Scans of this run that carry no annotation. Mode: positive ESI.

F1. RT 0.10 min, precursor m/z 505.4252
59.0613  100
91.9310  5
102.1285  3
125.1363  2
188.7775  2
505.4240  37

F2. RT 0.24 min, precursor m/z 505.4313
59.0613  100
72.9064  2
91.9311  14
213.2650  2
467.3094  2
471.3559  3
505.4260  32

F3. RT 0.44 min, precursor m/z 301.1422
91.9293  1
93.0578  1
102.0919  3
106.0656  5
133.0866  1
164.9205  1
173.7915  1
187.8306  1
195.8196  1
301.1420  100

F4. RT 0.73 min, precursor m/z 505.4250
58.0021  3
59.0613  100
98.1176  3
102.1279  5
103.9868  3
204.9165  3
338.3882  3
505.4256  53

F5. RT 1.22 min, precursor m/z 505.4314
59.0613  100
76.0787  3
91.9297  4
121.1500  2
130.0386  3
186.7838  2
213.1662  3
432.8466  3

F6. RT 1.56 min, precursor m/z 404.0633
59.0613  100
112.1002  5
123.9823  10
129.0189  7
134.9981  6
149.0137  4
161.0137  4
163.0297  3
167.9716  4
179.0008  5
179.0239  4
181.0402  3
181.9878  8
193.0038  7
207.0191  7
219.0197  5
221.0352  4
251.0092  15
265.0247  31
289.9419  3
300.0253  4
312.0385  5
324.0013  3
324.0378  17
344.0148  5
367.9286  3
368.0292  7
369.0287  10

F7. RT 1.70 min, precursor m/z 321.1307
59.0613  2
60.0566  60
61.0536  2
61.0599  2
71.0500  3
80.9486  3
82.9455  3
82.9902  3
83.0499  3
97.0056  5
101.0603  2
117.0106  2
119.0707  3
126.1282  18
135.0033  2
140.0689  2
165.0316  3
183.0422  8
195.0423  2
197.0578  2
201.0534  3
215.0687  3
229.0032  4
261.0293  4
279.0398  3
321.1317  100

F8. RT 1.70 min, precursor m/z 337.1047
59.0498  2
62.9826  3
76.0763  2
80.9487  76
82.9457  34
90.9775  18
96.9223  9
103.0757  9
104.9926  4
125.0222  5
134.0191  3
140.0687  20
142.1227  3
149.0197  2
160.0341  3
162.0508  19
164.0293  4
184.0945  8
210.0516  18
211.0527  2
218.9196  7
219.0822  3
220.0689  2
223.1047  3
264.9873  3
278.8927  3
297.1944  12
337.1046  100

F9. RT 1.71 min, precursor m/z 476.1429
70.0660  2
80.9487  9
82.9454  4
89.0605  12
90.9772  2
96.9225  16
98.9198  6
112.1124  3
112.8964  3
122.9248  3
125.0215  52
133.0861  6
176.0664  3
184.0950  100
185.0984  6
224.8660  2
232.8978  3
315.0382  2
360.2543  3
434.2929  4
459.2819  5

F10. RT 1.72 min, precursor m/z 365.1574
74.0973  31
80.9487  16
82.9455  4
85.0288  1
90.9773  6
91.9315  6
96.9225  16
98.9194  8
104.9926  1
112.8964  12
118.0859  1
161.0186  1
162.0506  11
174.1492  5
191.0410  8
191.0768  2
192.0401  2
195.0047  1
203.0543  1
226.0459  2
237.0145  1
249.0616  1
262.9930  5
275.7295  1
307.1007  2
322.0062  6
324.0016  2
365.1580  100

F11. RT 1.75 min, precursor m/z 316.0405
59.0611  3
60.0565  4
71.0498  3
80.9486  8
83.0497  3
87.9775  3
90.9773  10
97.0056  19
102.0920  26
104.9929  6
112.8961  4
118.9874  53
123.1173  5
176.0659  4
189.0293  15
191.0412  6
197.0576  4
219.0398  37
220.0427  5
237.0510  5
248.9664  6
249.0615  3
276.0512  5
283.0114  77
284.0146  13
285.0164  3
316.0410  100

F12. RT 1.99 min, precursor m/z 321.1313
59.0613  34
60.0583  2
60.0645  6
60.0815  1
69.0705  1
81.0709  1
82.9900  2
83.0497  2
88.1127  2
91.9284  2
91.9342  2
93.0707  2
95.0163  1
95.0864  2
101.0602  1
109.0653  1
109.1020  1
113.0597  1
117.0105  2
119.0499  2
123.0808  1
126.1283  1
165.0317  6
183.0423  11
229.0026  10
261.0294  12
305.1841  1
321.1317  100

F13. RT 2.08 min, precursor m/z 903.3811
283.0116  8
437.1942  15
438.1979  7
457.1527  3
487.1631  47
488.1665  46
489.1779  100
490.1823  12

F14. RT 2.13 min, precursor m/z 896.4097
83.0500  10
107.0860  5
117.0105  12
119.0860  41
135.0806  16
147.0208  6
165.0312  2
175.0159  12
181.0262  7
227.0475  4
231.0786  2
275.0685  5
313.1212  2
321.0301  5
331.1304  38
369.1843  5
377.0927  14
387.1941  28
409.1173  8
415.2146  10
433.1544  38
434.1562  5
465.1814  100
466.1864  12

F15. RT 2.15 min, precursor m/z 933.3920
91.9326  6
189.0311  4
323.1373  4
437.1934  11
438.1940  2
487.1640  4
517.1702  7
518.1760  11
519.1893  100
520.1926  11

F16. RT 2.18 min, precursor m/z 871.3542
91.9323  3
219.7978  2
437.1958  18
455.1680  5
456.1699  3
457.1527  100
458.1553  12
458.2156  2
560.7289  3

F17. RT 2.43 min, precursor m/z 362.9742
59.0611  13
59.9910  9
61.9868  3
72.0816  4
81.0706  3
88.0223  48
90.0183  14
91.9279  4
91.9338  4
93.0705  2
95.0861  3
116.0534  100
117.0571  19
118.0491  40
147.0808  3
231.9719  14
233.9671  12
362.9749  72

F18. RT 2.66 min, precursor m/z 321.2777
69.0707  4
91.9312  6
112.8919  3
127.0731  5
138.8908  3
139.9867  3
209.1512  100
210.1548  3
321.2760  79

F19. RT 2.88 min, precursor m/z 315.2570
91.9308  4
279.2802  100
280.2838  16
315.2574  32

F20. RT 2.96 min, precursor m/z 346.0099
57.0708  15
59.0613  4
70.0660  3
91.0549  3
95.0498  11
112.1000  10
147.1170  5
173.0365  100
174.0399  11
229.0991  97
230.1025  18
285.1620  25
286.1654  7
302.0204  8
346.0107  3

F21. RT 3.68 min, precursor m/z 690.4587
57.0707  4
59.0613  10
91.9310  3
95.0860  2
203.1071  14
259.1699  100
260.1736  10
673.2674  2

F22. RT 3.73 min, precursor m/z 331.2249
58.0661  2
70.0659  3
88.0765  4
91.9323  5
102.0920  3
104.1078  2
234.8024  2
288.3217  2
331.2249  100

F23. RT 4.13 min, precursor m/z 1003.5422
91.9314  3
367.2466  31
368.2501  4
659.2885  100
660.2924  23

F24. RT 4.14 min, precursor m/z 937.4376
91.9333  13
102.0105  2
114.8474  2
184.0740  3
219.7727  3
301.1418  92
302.1442  10
659.2884  100
660.2913  19
882.0882  3

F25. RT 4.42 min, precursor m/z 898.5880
74.8973  3
91.9284  8
91.9343  8
133.0650  46
177.0914  100
178.0949  5
184.0738  24
200.0262  4
220.0078  4
898.5803  16

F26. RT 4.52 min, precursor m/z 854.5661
71.0863  5
91.9300  9
107.9841  6
107.9918  5
133.0651  53
171.8823  5
177.0916  100
178.0968  5
389.9741  5
829.8542  6

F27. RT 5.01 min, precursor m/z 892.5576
73.0291  3
86.0972  5
89.0606  4
91.9313  28
104.1076  13
163.0396  65
184.0734  22
203.1078  15
204.1111  3
219.1023  100
219.1746  7
220.1056  5
259.1701  92
260.1732  7
457.4278  3
521.9985  3
522.0788  3
745.3875  5
892.5569  6

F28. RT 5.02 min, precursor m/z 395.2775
59.0613  100
395.2776  74

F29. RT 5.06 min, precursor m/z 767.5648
59.0614  29
63.0175  2
91.9290  16
153.1264  3
167.1458  3
260.2079  4
341.0991  4
395.2776  100
396.2812  8
423.9298  3

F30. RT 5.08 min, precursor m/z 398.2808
57.0709  4
59.0613  39
62.9270  3
65.0748  3
74.0607  4
77.9972  3
91.9314  27
121.1357  3
133.9560  4
175.9384  3
200.8537  4
348.2869  5
362.2274  4
362.3035  100
363.3069  17
398.2816  23

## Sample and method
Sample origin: Homo sapiens
Mass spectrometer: Q-Exactive
Preparation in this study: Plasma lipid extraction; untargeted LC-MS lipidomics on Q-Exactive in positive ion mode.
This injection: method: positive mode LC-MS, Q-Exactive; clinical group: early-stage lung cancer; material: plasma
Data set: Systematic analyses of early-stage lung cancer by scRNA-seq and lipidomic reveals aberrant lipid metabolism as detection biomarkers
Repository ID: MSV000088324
